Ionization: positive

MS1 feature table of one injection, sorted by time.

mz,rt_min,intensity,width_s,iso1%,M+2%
610.211,24.18,2.2e4,61,40,-
559.362,24.18,1.5e4,18,-,-
613.211,24.18,1.1e4,27,-,-
223.458,24.18,9.2e3,25,-,-
382.029,24.22,2.1e4,29,-,-
607.264,24.22,1.9e4,49,-,-
405.196,24.25,1.3e4,64,-,-
304.634,24.30,1.7e4,16,-,-
249.206,24.30,1.7e4,44,-,-
188.017,24.40,1.7e4,14,-,-
188.019,24.40,1.4e4,17,-,-
381.035,24.43,3.1e4,8,-,-
249.206,24.46,1.5e4,10,-,-
304.636,24.46,1.4e4,21,-,-
501.093,24.49,3.1e4,7,-,-
457.290,24.54,2.4e4,12,-,-
224.185,24.60,1.8e4,10,-,-
117.589,24.60,1.0e4,123,-,-
459.222,24.63,4.6e4,10,-,-
381.035,24.63,2.8e4,21,-,-
249.206,24.63,2.0e4,10,-,-
540.604,24.63,1.1e4,27,-,-
378.039,24.66,4.4e4,78,18,-
198.185,24.66,1.3e4,36,-,-
610.274,24.70,1.6e4,27,-,-
811.440,24.70,1.0e4,54,-,-
249.206,24.73,1.6e4,11,-,-
142.097,24.78,1.0e4,9,-,-
727.363,24.78,9.5e3,51,-,-
1101.735,24.78,8.9e3,14,-,-
224.186,24.81,1.6e4,18,-,-
189.017,24.81,1.2e4,49,-,-
239.212,24.81,9.0e3,41,-,-
117.590,24.87,1.1e4,58,-,-
309.997,24.90,1.1e4,59,-,-
811.400,24.94,2.3e4,65,-,-
188.016,24.94,2.0e4,23,-,-
541.280,24.94,1.9e4,14,-,-
376.042,24.97,4.5e4,136,-,-
1123.717,24.97,9.3e3,12,-,-
142.097,25.02,1.1e4,18,-,-
380.037,25.05,1.6e4,126,-,-
324.207,25.11,1.1e4,78,-,-
381.035,25.14,2.9e4,22,-,-
382.029,25.14,2.6e4,67,-,-
189.018,25.14,1.3e4,54,-,-
377.046,25.14,9.2e3,72,-,-
810.955,25.14,9.2e3,65,-,-
142.097,25.18,1.2e4,47,-,-
1104.705,25.18,9.2e3,79,-,-
978.263,25.21,3.2e4,11,46,-
368.605,25.21,2.5e4,9,-,-
309.997,25.26,1.5e4,65,-,-
493.116,25.26,1.2e4,27,-,-
677.207,25.32,2.5e4,8,-,-
610.274,25.42,1.8e4,36,-,-
188.016,25.47,1.8e4,45,-,-
223.459,25.47,1.0e4,23,-,-
948.314,25.53,4.2e4,10,53,-
381.035,25.53,3.0e4,19,-,-
199.029,25.53,1.7e4,22,-,-
610.211,25.57,1.6e4,25,-,-
189.017,25.57,9.6e3,42,-,-
379.043,25.57,9.0e3,33,-,-
459.306,25.60,2.7e4,11,-,-
188.020,25.68,1.4e4,24,-,-
198.185,25.68,1.1e4,18,-,-
978.322,25.71,1.4e4,15,-,-
224.185,25.78,1.5e4,20,-,-
308.000,25.78,1.5e4,22,-,-
812.418,25.78,1.3e4,58,-,-
117.589,25.78,1.2e4,24,-,-
382.029,25.81,2.2e4,14,-,-
493.116,25.84,1.3e4,40,-,-
610.273,25.87,1.9e4,14,-,-
188.019,25.87,1.8e4,67,-,-
224.186,25.87,1.4e4,23,-,-
304.646,25.87,9.4e3,58,-,-
381.035,25.92,2.6e4,23,20,-
541.281,25.92,2.4e4,63,-,-
640.286,25.92,8.9e3,45,-,-
382.029,26.02,1.9e4,8,-,-
249.206,26.05,1.4e4,23,-,-
117.589,26.08,1.0e4,21,-,-
834.521,26.08,8.9e3,31,-,-
266.233,26.11,3.8e4,10,-,-
541.281,26.11,1.9e4,16,-,-
737.229,26.16,1.0e4,9,-,-
188.019,26.19,2.0e4,60,-,-
811.902,26.19,1.2e4,60,-,-
117.590,26.19,1.1e4,26,-,-
540.593,26.19,1.1e4,93,-,-
469.339,26.19,1.0e4,62,-,-
381.035,26.22,3.1e4,29,-,-
308.000,26.22,1.8e4,41,-,-
377.032,26.22,1.5e4,340,-,-
249.206,26.22,1.4e4,11,-,-
241.074,26.22,9.9e3,38,-,-
833.517,26.26,1.6e4,85,-,-
189.019,26.26,8.9e3,22,-,-
541.280,26.29,2.0e4,11,-,-
382.029,26.32,1.8e4,9,-,-
610.273,26.35,1.8e4,34,-,-
189.018,26.40,1.1e4,31,-,-
224.185,26.43,3.0e4,13,-,-
249.206,26.43,1.8e4,41,-,-
189.015,26.43,1.4e4,56,-,-
117.589,26.43,1.1e4,77,-,-
382.029,26.47,1.9e4,18,-,-
198.185,26.47,1.1e4,14,-,-
224.186,26.50,4.4e4,13,-,-
207.159,26.50,1.2e4,13,-,-
836.537,26.53,1.2e4,51,-,-
811.376,26.56,2.1e4,263,-,-
1102.621,26.56,1.1e4,57,-,-
376.042,26.59,4.2e4,102,-,-
188.016,26.59,1.9e4,38,-,-
709.479,26.59,1.2e4,64,-,-
142.097,26.64,9.6e3,20,-,-
1141.658,26.64,9.4e3,18,-,-
978.322,26.67,3.4e4,8,-,-
304.634,26.67,1.6e4,54,-,-
199.029,26.67,1.1e4,24,-,-
189.018,26.71,1.2e4,36,-,-
470.356,26.74,3.4e4,118,-,-
308.000,26.83,1.3e4,34,-,-
469.348,26.83,8.9e3,14,-,-
612.207,26.88,2.6e4,95,-,-
495.114,26.88,1.8e4,55,-,-
843.453,26.88,1.5e4,43,-,-
850.544,26.88,1.3e4,62,-,-
726.506,26.88,1.0e4,43,-,-
1119.649,26.91,1.5e4,52,-,-
610.296,26.91,1.3e4,31,-,-
852.560,26.91,1.1e4,66,-,-
199.029,27.01,1.2e4,31,-,-
266.232,27.04,5.0e4,221,15,-
1104.704,27.04,1.2e4,21,-,-
818.396,27.04,1.0e4,21,-,-
189.018,27.12,1.2e4,52,-,-
198.185,27.12,9.7e3,40,-,-
188.016,27.15,1.8e4,25,-,-
304.646,27.15,1.0e4,19,-,-
702.506,27.15,9.5e3,42,-,-
304.634,27.18,1.8e4,180,-,-
810.436,27.18,1.8e4,274,-,-
834.407,27.18,9.6e3,64,-,-
811.901,27.18,8.9e3,23,-,-
382.029,27.22,2.1e4,36,-,-
726.325,27.22,1.0e4,39,-,-
810.453,27.25,1.0e4,155,-,-
469.348,27.28,1.2e4,16,-,-
223.462,27.28,9.6e3,19,-,-
811.401,27.31,2.3e4,36,-,-
117.590,27.31,1.1e4,76,-,-
381.035,27.36,3.5e4,14,-,-
309.997,27.36,1.1e4,12,-,-
308.000,27.39,1.8e4,65,-,-
1118.764,27.39,1.0e4,81,-,-
198.185,27.42,9.7e3,14,-,-
1101.735,27.42,9.4e3,25,-,-
382.028,27.46,2.2e4,10,-,-
249.206,27.46,1.8e4,22,-,-
241.074,27.46,1.2e4,10,-,-
117.589,27.46,1.2e4,29,-,-
391.284,27.46,8.8e3,31,-,-
381.035,27.49,2.8e4,16,-,-
304.646,27.52,1.2e4,19,-,-
224.185,27.55,1.5e4,21,-,-
304.636,27.60,9.2e3,16,-,-
382.029,27.63,2.6e4,52,-,-
612.289,27.63,1.0e4,29,-,-
811.901,27.63,9.3e3,25,-,-
541.281,27.67,2.0e4,38,-,-
551.853,27.67,1.9e4,40,-,-
1495.817,27.70,1.4e4,168,-,-
189.017,27.73,1.1e4,13,-,-
241.074,27.76,1.1e4,18,-,-
545.943,27.76,1.1e4,19,-,-
810.874,27.81,4.6e4,1166,-,-
117.589,27.84,9.5e3,16,-,-
188.016,27.88,2.2e4,40,-,-
611.263,27.91,8.9e3,62,-,-
818.913,27.97,2.0e4,83,-,-
199.029,28.05,1.5e4,20,-,-
610.295,28.05,1.4e4,17,-,-
541.614,28.05,1.1e4,67,-,-
117.590,28.05,9.5e3,31,-,-
189.015,28.12,1.6e4,162,-,-
188.019,28.15,1.9e4,39,-,-
493.117,28.15,1.3e4,83,-,-
198.185,28.15,1.2e4,41,-,-
377.046,28.15,9.8e3,31,-,-
309.997,28.18,1.4e4,21,-,-
834.407,28.18,9.3e3,18,-,-
545.943,28.21,1.2e4,16,-,-
223.463,28.21,9.8e3,16,-,-
381.035,28.24,2.9e4,9,-,-
495.113,28.29,1.7e4,92,-,-
546.277,28.32,8.8e3,13,-,-
249.206,28.36,1.6e4,10,-,-
539.628,28.36,1.0e4,16,-,-
391.284,28.36,9.2e3,12,-,-
1104.704,28.39,1.1e4,68,-,-
117.590,28.39,1.0e4,10,-,-
241.074,28.42,1.2e4,47,-,-
223.467,28.42,1.1e4,12,-,-
224.185,28.45,1.9e4,20,-,-
540.939,28.45,1.2e4,31,-,-
834.521,28.45,1.2e4,20,-,-
559.342,28.45,8.9e3,38,-,-
304.645,28.48,8.6e3,29,-,-
381.035,28.53,3.0e4,16,-,-
249.206,28.53,1.5e4,9,-,-
117.590,28.53,9.3e3,9,-,-
726.326,28.56,9.6e3,56,-,-
843.452,28.56,9.1e3,43,-,-
405.209,28.59,1.0e4,139,-,-
405.447,28.59,1.0e4,79,-,-
819.415,28.59,9.7e3,43,-,-
1118.764,28.59,9.4e3,81,-,-
199.029,28.63,1.3e4,29,-,-
189.019,28.63,1.0e4,54,-,-
188.016,28.66,2.1e4,38,24,-
308.000,28.66,2.0e4,32,-,-
836.536,28.69,1.1e4,19,-,-
117.589,28.69,1.1e4,23,-,-
117.590,28.69,1.0e4,29,-,-
142.097,28.73,1.1e4,38,-,-
198.185,28.81,1.3e4,11,-,-
469.339,28.81,9.4e3,60,-,-
382.029,28.87,2.4e4,24,-,-
188.016,28.87,2.0e4,12,-,-
308.000,28.87,1.6e4,22,-,-
626.278,28.87,9.8e3,61,-,-
610.274,28.90,2.4e4,48,-,-
199.029,28.90,1.1e4,21,-,-
224.185,28.94,1.6e4,18,-,-
1126.685,28.94,9.3e3,12,-,-
1124.603,28.98,9.3e3,93,-,-
811.903,29.02,1.6e4,56,-,-
142.097,29.02,1.3e4,26,-,-
834.521,29.02,8.8e3,14,-,-
117.589,29.05,1.3e4,45,-,-
850.543,29.08,1.3e4,24,-,-
405.459,29.08,9.3e3,33,-,-
380.038,29.11,1.7e4,29,-,-
188.021,29.11,1.1e4,58,-,-
1123.718,29.11,9.6e3,45,-,-
640.286,29.14,9.9e3,70,-,-
241.074,29.17,1.1e4,29,-,-
382.029,29.22,2.2e4,13,-,-
843.453,29.22,9.4e3,20,-,-
189.017,29.26,1.3e4,29,-,-
199.029,29.26,1.2e4,21,-,-
1119.765,29.26,9.4e3,52,-,-
810.372,29.29,5.0e4,1475,-,-
381.035,29.29,3.3e4,25,-,-
188.016,29.29,2.0e4,31,-,-
224.185,29.29,2.0e4,29,-,-
198.185,29.29,1.1e4,14,-,-
117.590,29.29,1.1e4,37,-,-
540.604,29.29,1.1e4,24,-,-
223.468,29.29,1.1e4,38,-,-
469.347,29.29,9.1e3,35,-,-
308.000,29.32,1.7e4,27,-,-
309.997,29.32,1.4e4,70,-,-
540.927,29.32,9.0e3,89,-,-
469.353,29.38,5.6e4,85,-,-
379.034,29.38,1.6e4,175,-,-
686.482,29.38,9.6e3,8,-,-
379.044,29.38,8.9e3,14,-,-
198.185,29.41,9.6e3,12,-,-
541.281,29.46,2.7e4,18,-,-
551.852,29.46,2.2e4,11,-,-
241.074,29.46,1.3e4,14,-,-
239.212,29.46,9.3e3,20,-,-
811.401,29.53,2.3e4,8,-,-
382.029,29.53,2.0e4,12,-,-
142.097,29.53,1.1e4,41,-,-
641.270,29.59,1.8e4,56,-,-
377.046,29.59,9.7e3,19,-,-
541.280,29.62,2.2e4,22,-,-
249.206,29.62,1.8e4,31,-,-
308.000,29.62,1.6e4,57,-,-
495.114,29.62,1.6e4,141,-,-
199.029,29.62,1.3e4,36,-,-
381.035,29.66,3.2e4,61,-,-
686.483,29.66,9.6e3,20,-,-
382.029,29.71,2.9e4,41,-,-
189.018,29.71,1.2e4,38,-,-
843.453,29.71,9.0e3,9,-,-
541.281,29.74,2.4e4,36,-,-
304.644,29.80,1.1e4,43,-,-
612.289,29.83,1.1e4,95,-,-
224.185,29.95,1.7e4,12,-,-
249.206,29.95,1.6e4,27,-,-
188.016,30.01,2.3e4,104,-,-
379.029,30.01,1.3e4,127,-,-
834.522,30.01,1.1e4,31,-,-
843.454,30.01,1.0e4,27,-,-
188.019,30.04,2.1e4,70,-,-
198.185,30.04,1.2e4,31,-,-
224.185,30.07,2.1e4,13,-,-
1123.594,30.07,1.3e4,14,-,-
189.017,30.10,1.2e4,55,-,-
304.646,30.10,1.1e4,45,-,-
540.604,30.10,8.9e3,14,-,-
117.590,30.14,1.2e4,30,-,-
199.029,30.19,1.2e4,30,-,-
223.472,30.19,1.1e4,45,-,-
241.074,30.22,1.4e4,30,-,-
434.202,30.25,2.0e4,7,-,-
249.206,30.25,1.3e4,11,-,-
608.266,30.25,1.1e4,32,-,-
686.483,30.25,9.0e3,21,-,-
224.185,30.28,1.7e4,21,-,-
189.018,30.28,1.2e4,56,-,-
117.590,30.31,1.1e4,35,-,-
267.236,30.31,1.1e4,14,-,-
239.212,30.31,1.0e4,10,-,-
381.035,30.42,3.0e4,10,-,-
309.997,30.42,1.8e4,50,-,-
380.038,30.42,1.5e4,21,-,-
117.589,30.45,1.1e4,52,-,-
377.046,30.45,9.9e3,33,-,-
811.919,30.48,4.1e4,684,-,-
493.117,30.48,1.4e4,105,-,-
142.097,30.48,1.2e4,42,-,-
836.536,30.48,8.8e3,34,-,-
241.074,30.54,1.2e4,19,-,-
852.561,30.57,1.0e4,34,-,-
382.029,30.60,2.8e4,30,-,-
381.035,30.65,3.4e4,12,22,-
198.185,30.65,1.6e4,34,-,-
405.447,30.65,1.1e4,139,-,-
469.353,30.68,5.7e4,26,-,-
224.185,30.68,1.4e4,10,-,-
1102.623,30.68,1.3e4,56,-,-
710.483,30.71,1.2e4,14,-,-
189.019,30.71,1.1e4,23,-,-
199.029,30.71,9.1e3,26,-,-
811.902,30.75,1.4e4,74,-,-
1126.685,30.75,1.0e4,30,-,-
551.351,30.78,3.6e4,100,-,-
249.206,30.78,1.9e4,42,-,-
188.020,30.78,1.6e4,21,-,-
613.211,30.78,9.2e3,23,-,-
235.183,30.84,5.1e4,26,-,-
309.997,30.84,1.4e4,18,-,-
223.475,30.84,9.7e3,39,-,-
545.943,30.88,1.4e4,44,-,-
381.035,30.91,3.2e4,26,-,-
382.029,30.91,2.4e4,24,-,-
189.015,30.91,1.5e4,59,-,-
308.000,30.95,1.5e4,14,-,-
686.482,30.95,8.9e3,22,-,-
378.039,31.01,4.9e4,394,-,-
224.185,31.01,1.5e4,28,-,-
267.236,31.01,9.6e3,85,-,-
304.636,31.04,1.4e4,24,-,-
189.018,31.07,1.5e4,89,-,-
380.038,31.07,1.4e4,12,-,-
724.491,31.15,1.3e4,16,-,-
188.016,31.18,2.2e4,72,-,-
1495.806,31.18,1.7e4,167,-,-
142.097,31.18,1.4e4,7,-,-
198.185,31.18,1.0e4,26,-,-
381.035,31.21,3.0e4,24,-,-
541.281,31.24,2.7e4,54,-,-
657.265,31.24,1.0e4,19,-,-
223.478,31.27,1.2e4,16,-,-
843.454,31.27,1.1e4,44,-,-
851.546,31.30,1.1e4,24,-,-
189.019,31.30,1.0e4,36,-,-
266.232,31.35,4.7e4,316,-,-
249.206,31.41,1.8e4,21,-,-
1123.717,31.41,8.8e3,43,-,-
819.415,31.44,8.6e3,30,-,-
608.267,31.50,1.1e4,48,-,-
610.260,31.53,2.6e4,796,-,-
309.997,31.58,1.6e4,37,-,-
1123.599,31.58,1.4e4,46,-,-
382.029,31.67,2.2e4,13,-,-
198.185,31.67,1.0e4,29,-,-
308.000,31.70,1.9e4,28,-,-
540.604,31.70,1.4e4,17,-,-
189.015,31.73,1.6e4,44,-,-
117.590,31.73,1.4e4,45,-,-
495.113,31.76,1.4e4,15,-,-
380.038,31.83,1.3e4,9,-,-
812.416,31.83,1.2e4,15,-,-
304.646,31.83,1.1e4,41,-,-
199.029,31.83,9.3e3,50,-,-
405.209,31.86,8.9e3,123,-,-
541.280,31.89,3.0e4,32,-,-
224.185,31.92,1.8e4,21,-,-
726.345,31.92,9.9e3,34,-,-
249.206,31.95,1.7e4,15,-,-
117.590,31.95,1.4e4,38,-,-
